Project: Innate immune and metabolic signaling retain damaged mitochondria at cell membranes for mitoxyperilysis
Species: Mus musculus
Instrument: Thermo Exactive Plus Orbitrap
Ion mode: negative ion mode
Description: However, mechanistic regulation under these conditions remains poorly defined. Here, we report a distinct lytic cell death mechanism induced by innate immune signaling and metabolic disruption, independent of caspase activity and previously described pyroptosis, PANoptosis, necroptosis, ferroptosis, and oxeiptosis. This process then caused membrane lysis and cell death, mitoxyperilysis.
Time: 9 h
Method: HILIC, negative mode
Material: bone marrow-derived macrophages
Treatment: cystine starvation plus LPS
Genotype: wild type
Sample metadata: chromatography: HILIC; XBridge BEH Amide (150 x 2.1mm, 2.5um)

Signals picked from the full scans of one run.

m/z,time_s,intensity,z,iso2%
744.0183,960,1.9e5,-,-
586.9432,960,1.8e5,-,-
703.0307,960,9.5e4,-,-
72.3213,960,9.0e4,-,-
101.0607,960,8.6e4,-,-
66.9162,960,6.5e4,-,-
838.5491,962,9.7e5,2,-
258.1455,962,9.5e5,-,-
187.1087,962,8.8e5,-,-
219.0984,962,8.2e5,-,-
269.1115,962,7.1e5,-,-
867.5277,962,6.1e5,2,-
865.0323,962,3.6e5,-,-
482.9796,962,3.6e5,-,-
140.9992,962,3.4e5,-,-
292.0024,962,1.6e5,-,-
872.0416,962,1.0e5,-,-
304.9647,962,1.0e5,-,-
896.0049,962,7.9e4,-,-
121.7287,962,6.8e4,-,-
783.0286,964,6.9e5,-,-
456.0165,964,6.0e5,-,-
826.5245,964,5.3e5,2,-
797.5460,964,5.2e5,-,-
155.0325,964,3.4e5,-,-
62.1864,964,3.1e5,-,-
141.0613,964,3.0e5,-,-
398.9816,964,2.6e5,-,-
562.9886,964,2.4e5,-,-
65.0839,964,1.9e5,-,-
80.9250,964,9.1e4,-,-
505.7678,964,7.6e4,-,-
65.0842,964,5.2e4,-,-
213.0374,967,4.9e5,-,-
308.0305,967,3.7e5,-,-
255.2327,967,3.1e5,-,-
395.9846,967,2.6e5,-,-
103.9566,967,2.0e5,-,-
157.1233,967,1.9e5,-,-
149.9445,967,9.6e4,-,-
305.1622,967,8.8e4,-,-
387.2254,967,8.3e4,-,-
253.0926,969,3.8e5,-,-
800.0519,969,3.0e5,-,-
140.9722,969,3.0e5,-,-
236.9711,969,2.2e5,-,-
691.1898,969,1.8e5,-,-
577.5502,969,1.8e5,-,-
370.0103,969,1.0e5,-,-
63.1685,969,6.1e4,-,-
381.1254,971,5.2e5,-,-
301.0836,971,3.2e5,-,-
140.9734,971,2.9e5,-,-
140.9835,971,1.5e5,-,-
387.1066,971,1.4e5,-,-
327.0459,973,5.1e5,-,-
67.6219,973,8.1e4,-,-
702.0284,976,4.1e5,-,-
235.0754,976,2.9e5,-,-
623.0636,978,9.8e5,-,-
73.0290,978,4.5e5,-,-
707.0641,978,4.2e5,-,-
66.9651,978,3.1e5,-,-
705.0673,980,9.4e5,-,-
787.0713,980,7.4e5,-,-
625.0599,980,4.4e5,-,-
207.0773,980,2.6e5,-,-
306.0741,982,8.7e5,-,-
93.9725,982,8.5e5,-,-
136.0070,982,8.4e5,-,-
379.0497,982,7.4e5,-,-
461.0530,982,7.4e5,-,-
302.0790,982,5.4e5,-,-
259.0727,982,4.1e5,-,-
240.0835,982,3.7e5,-,-
81.7177,982,2.8e5,-,-
258.1454,985,6.5e5,-,-
543.0551,985,5.5e5,-,-
81.9524,985,3.4e5,-,-
319.0364,985,2.7e5,-,-
789.0682,985,1.1e5,-,-
269.1116,987,8.9e5,-,-
882.0558,989,2.1e5,-,-
114.9362,989,1.1e5,-,-
72.3211,989,1.0e5,-,-
253.0861,991,8.9e5,-,-
855.0043,991,8.3e5,-,-
867.0244,991,6.1e5,-,-
123.9019,991,5.3e5,-,-
341.1966,991,4.7e5,-,-
839.0500,991,4.4e5,-,-
141.0341,991,4.3e5,-,-
276.1019,991,4.1e5,-,-
644.9924,991,2.0e5,-,-
647.0515,991,1.1e5,-,-
140.9919,991,9.2e4,-,-
838.5488,994,1.0e6,-,-
287.0679,994,6.4e5,-,-
205.0650,994,5.1e5,-,-
255.2328,994,3.5e5,-,-
867.5271,994,2.8e5,-,-
208.9307,994,1.9e5,-,-
427.0175,994,7.2e4,-,-
93.4755,994,7.2e4,-,-
349.1016,996,1.0e6,-,-
259.1295,996,9.9e5,-,-
267.0983,996,8.7e5,-,-
337.0993,996,6.0e5,-,-
702.0279,996,4.0e5,-,-
463.1278,996,3.8e5,-,-
141.0607,996,3.4e5,-,-
363.1148,996,2.8e5,-,-
316.9785,996,2.3e5,-,-
103.9566,996,2.3e5,-,-
141.0525,996,7.7e4,-,-
244.1299,998,7.4e5,-,-
269.1115,998,7.1e5,-,-
258.1455,998,6.2e5,-,-
374.0138,998,4.3e5,-,-
381.1257,998,4.2e5,-,-
140.9980,998,3.9e5,-,-
340.1491,998,3.3e5,-,-
281.1116,998,2.8e5,-,-
236.9711,998,2.3e5,-,-
149.9445,998,2.1e5,-,-
724.9952,998,1.6e5,-,-
140.9817,998,1.4e5,-,-
719.0513,998,9.4e4,-,-
140.9897,998,8.1e4,-,-
211.0822,1001,7.6e5,-,-
157.1233,1001,2.4e5,-,-
504.9955,1001,2.2e5,-,-
171.0274,1001,2.1e5,-,-
129.0921,1001,9.9e4,-,-
400.9772,1001,9.0e4,-,-
387.2264,1001,8.2e4,-,-
386.8260,1001,8.1e4,-,-
106.2711,1001,7.7e4,-,-
195.0509,1001,7.3e4,-,-
65.0815,1001,6.1e4,-,-
480.9840,1003,9.3e5,1,50
285.1063,1003,8.7e5,-,-
203.1036,1003,7.0e5,-,-
390.1280,1003,7.0e5,-,-
783.0287,1003,6.8e5,-,-
826.0216,1003,6.4e5,-,-
620.0244,1003,4.3e5,1,-
785.0197,1003,3.7e5,-,-
865.0327,1003,3.5e5,-,-
374.0056,1003,2.6e5,-,-
293.1139,1003,2.2e5,-,-
857.0016,1003,1.9e5,-,-
143.9911,1003,1.5e5,-,-
304.9661,1003,1.0e5,-,-
505.7678,1003,7.7e4,-,-
97.0267,1005,3.4e5,-,-
398.9815,1005,3.2e5,-,-
826.5231,1005,2.9e5,-,-
370.0105,1005,2.7e5,-,-
534.0157,1005,2.3e5,-,-
65.0839,1005,1.8e5,-,-
128.0044,1005,9.1e4,-,-
348.9658,1005,8.9e4,-,-
345.0153,1005,8.9e4,-,-
124.0015,1008,5.5e5,-,-
147.9464,1008,4.1e5,-,-
456.0084,1008,2.6e5,-,-
744.0152,1008,1.9e5,-,-
140.9941,1008,1.9e5,-,-
797.5456,1010,6.0e5,-,-
691.1901,1010,1.9e5,-,-
538.0101,1010,1.7e5,-,-
85.5945,1010,1.5e5,-,-
87.0449,1010,9.1e4,-,-
62.1864,1012,3.3e5,-,-
897.5024,1012,2.7e5,-,-
827.0230,1012,2.6e5,-,-
756.5444,1012,2.5e5,-,-
786.0207,1012,2.4e5,-,-
288.0073,1012,1.1e5,-,-
305.1628,1012,9.8e4,-,-
64.8076,1012,5.6e4,-,-
846.0437,1015,7.6e5,-,-
456.0164,1015,5.2e5,-,-
141.0000,1015,3.9e5,-,-
145.9653,1015,3.6e5,-,-
141.0355,1015,2.9e5,-,-
140.0083,1015,1.9e5,-,-
105.9548,1015,7.1e4,-,-
121.7287,1015,6.5e4,-,-
253.0861,1017,8.6e5,-,-
472.0359,1017,6.8e5,-,-
140.9726,1017,3.4e5,-,-
63.9619,1017,3.3e5,-,-
144.0245,1017,2.2e5,-,-
121.0294,1017,1.9e5,-,-
636.1121,1019,7.7e5,-,-
82.0030,1019,5.0e5,-,-
87.0083,1019,3.3e5,-,-
330.0803,1019,2.8e5,-,-
386.9467,1019,9.9e4,-,-
554.1079,1022,1.0e6,-,-
472.1041,1022,6.9e5,-,-
220.0825,1022,5.1e5,-,-
456.0476,1022,4.9e5,-,-
620.0542,1022,4.9e5,-,-
169.0117,1022,3.6e5,-,-
119.0349,1022,3.5e5,-,-
579.0267,1022,3.1e5,-,-
702.0587,1022,2.5e5,-,-
333.0177,1022,2.5e5,-,-
173.0930,1022,2.0e5,-,-
244.0823,1022,1.7e5,-,-
365.9823,1022,1.7e5,-,-
210.0383,1022,1.0e5,-,-
101.0242,1022,9.9e4,-,-
559.9912,1024,8.9e4,-,-
252.0462,1026,8.4e5,-,-
826.0701,1026,5.5e5,1,-
140.9993,1026,4.0e5,-,-
510.0108,1026,2.6e5,-,-
726.9956,1026,1.7e5,-,-
724.9956,1026,1.6e5,-,-
476.9890,1026,9.4e4,-,-
234.9755,1028,6.3e5,-,-
130.0509,1028,4.8e5,-,-
231.9781,1028,4.4e5,-,-
174.0407,1028,2.4e5,-,-
316.9789,1028,1.8e5,-,-
188.0207,1031,8.0e5,-,-
271.0909,1031,6.7e5,-,-
241.0916,1031,5.8e5,-,-
259.1294,1031,4.3e5,-,-
434.0301,1031,4.2e5,-,-
526.0608,1031,4.1e5,-,-
690.0701,1031,3.3e5,-,-
487.1006,1031,2.4e5,-,-
642.9918,1031,2.0e5,-,-
180.9567,1031,1.5e5,-,-
194.0546,1033,1.0e6,-,-
112.0516,1033,9.3e5,-,-
267.1458,1033,9.1e5,-,-
213.0621,1033,8.1e5,-,-
516.0322,1033,6.2e5,-,-
680.0416,1033,5.8e5,-,-
598.0362,1033,5.2e5,-,-
352.0271,1033,4.5e5,-,-
444.0586,1033,4.3e5,-,-
762.0452,1033,3.9e5,-,-
560.9877,1033,3.7e5,-,-
608.0648,1033,2.9e5,-,-
143.0234,1035,3.0e5,-,-
395.9845,1035,2.5e5,-,-
65.0838,1035,1.5e5,-,-
233.9786,1035,8.6e4,-,-
477.9869,1038,7.0e5,-,-
275.0678,1038,3.0e5,-,-
313.9813,1038,2.4e5,-,-
61.2268,1038,2.2e5,-,-
97.0270,1038,1.9e5,-,-
208.9310,1038,7.7e4,-,-
718.0478,1040,7.6e5,-,-
396.9812,1040,6.8e5,-,-
140.9985,1040,3.9e5,-,-
140.9728,1040,3.4e5,-,-
756.5449,1040,3.1e5,-,-
562.9883,1040,2.1e5,-,-
123.9020,1040,2.1e5,-,-
447.9844,1040,2.0e5,-,-
155.0017,1040,8.6e4,-,-
391.5713,1042,6.1e5,-,-
421.0817,1042,3.7e5,-,-
245.1141,1042,2.2e5,-,-
529.9873,1042,1.8e5,-,-
481.9960,1042,9.6e4,-,-
74.0243,1044,6.0e5,-,-
538.0192,1044,5.5e5,-,-
198.0494,1044,5.2e5,-,-
195.0508,1044,4.7e5,-,-
479.9998,1044,4.5e5,-,-
339.0780,1044,4.3e5,-,-
280.0524,1044,3.1e5,-,-
456.0081,1044,2.6e5,-,-
616.0211,1044,2.0e5,-,-
386.9432,1044,1.0e5,-,-
304.9662,1044,1.0e5,-,-
397.9973,1044,9.4e4,-,-
505.7677,1044,8.4e4,-,-
233.1544,1044,7.1e4,-,-
856.0825,1047,7.7e5,-,-
636.0443,1047,6.8e5,-,-
253.1303,1047,4.4e5,-,-
865.0323,1047,3.7e5,-,-
131.0462,1047,2.5e5,-,-
185.1117,1047,1.9e5,-,-
562.0038,1047,1.8e5,-,-
176.0095,1049,3.9e5,-,-
826.5217,1049,2.7e5,-,-
91.6327,1049,2.6e5,-,-
141.0412,1049,2.1e5,-,-
128.0045,1049,1.0e5,-,-
106.2711,1049,6.1e4,-,-
385.0728,1051,7.4e5,-,-
606.1627,1051,6.7e5,-,-
501.1927,1051,6.4e5,-,-
328.1121,1051,5.4e5,-,-
127.9964,1051,5.3e5,-,-
418.1117,1051,3.8e5,-,-
401.0413,1051,2.7e5,-,-
127.0512,1051,2.5e5,-,-
243.0482,1051,2.0e5,-,-
161.0456,1051,2.0e5,-,-
320.1722,1051,1.9e5,-,-
647.0510,1051,1.6e5,-,-
186.0383,1051,9.9e4,-,-
826.0699,1054,8.9e5,1,-
756.0428,1054,5.0e5,1,-
620.0244,1054,4.8e5,-,-
229.0803,1054,4.3e5,-,-
89.0242,1054,4.2e5,-,-
800.0519,1054,3.3e5,-,-
428.0588,1054,2.7e5,-,-
71.0134,1054,2.1e5,-,-
65.0838,1054,1.9e5,-,-
67.6219,1054,8.1e4,-,-
308.0304,1056,3.6e5,-,-
845.5517,1056,3.3e5,-,-
119.0348,1056,2.9e5,-,-
116.0352,1056,2.2e5,-,-
140.9810,1056,1.5e5,-,-
894.0584,1058,8.5e5,-,-
243.0593,1058,7.2e5,-,-
215.0648,1058,5.6e5,-,-
140.9994,1058,5.2e5,-,-
97.0267,1058,2.1e5,-,-
141.0527,1058,1.3e5,-,-
304.8826,1058,8.9e4,-,-
72.0721,1058,5.3e4,-,-
184.0590,1060,5.4e5,-,-
886.5537,1060,3.9e5,-,-
141.0604,1060,3.2e5,-,-
495.9951,1060,1.9e5,-,-
121.7286,1060,5.7e4,-,-
456.0083,1063,2.6e5,-,-
65.0839,1063,1.4e5,-,-
128.0045,1063,9.6e4,-,-
386.9469,1063,9.0e4,-,-
93.4755,1063,7.5e4,-,-
355.0732,1065,8.1e5,-,-
306.0761,1065,6.6e5,-,-
437.0762,1065,6.6e5,-,-
826.0213,1065,3.2e5,-,-
485.0027,1065,2.0e5,-,-
410.0612,1065,1.9e5,-,-
882.0566,1065,1.7e5,-,-
660.0467,1067,9.0e5,-,-
496.0392,1067,7.6e5,-,-
250.0306,1067,6.5e5,-,-
742.0507,1067,6.5e5,-,-
332.0336,1067,5.4e5,-,-
314.0964,1067,4.9e5,-,-
414.0370,1067,4.5e5,-,-
867.0244,1067,3.7e5,-,-
128.0353,1067,3.6e5,-,-
228.0487,1067,3.2e5,-,-
286.1881,1067,2.6e5,-,-
478.1029,1067,2.5e5,-,-
824.0550,1067,2.4e5,-,-
328.0582,1067,2.2e5,-,-
101.0243,1067,2.0e5,-,-
209.9995,1067,7.7e4,-,-
468.9216,1067,5.8e4,-,-
785.0183,1070,3.0e5,-,-
368.1912,1070,2.0e5,-,-
396.1002,1070,2.0e5,-,-
155.0016,1070,9.4e4,-,-
410.0476,1070,9.1e4,-,-
140.9698,1070,8.4e4,-,-
66.9162,1070,7.5e4,-,-
246.0414,1072,7.1e5,-,-
140.9727,1072,3.3e5,-,-
99.0062,1072,2.9e5,-,-
480.9844,1072,2.1e5,-,-
555.0427,1072,8.6e4,-,-
645.1545,1074,5.6e5,-,-
727.1580,1074,3.6e5,-,-
801.0889,1074,2.4e5,-,-
427.0127,1074,1.9e5,-,-
774.9974,1074,1.9e5,-,-
565.0479,1074,1.8e5,-,-
403.0001,1074,1.7e5,-,-
141.0505,1074,1.3e5,-,-
140.9906,1074,5.8e4,-,-
558.0646,1077,8.9e5,-,-
323.0282,1077,7.1e5,-,-
309.0675,1077,6.9e5,-,-
391.0707,1077,6.7e5,-,-
231.0983,1077,6.7e5,-,-
555.0775,1077,6.6e5,-,-
580.0464,1077,6.4e5,-,-
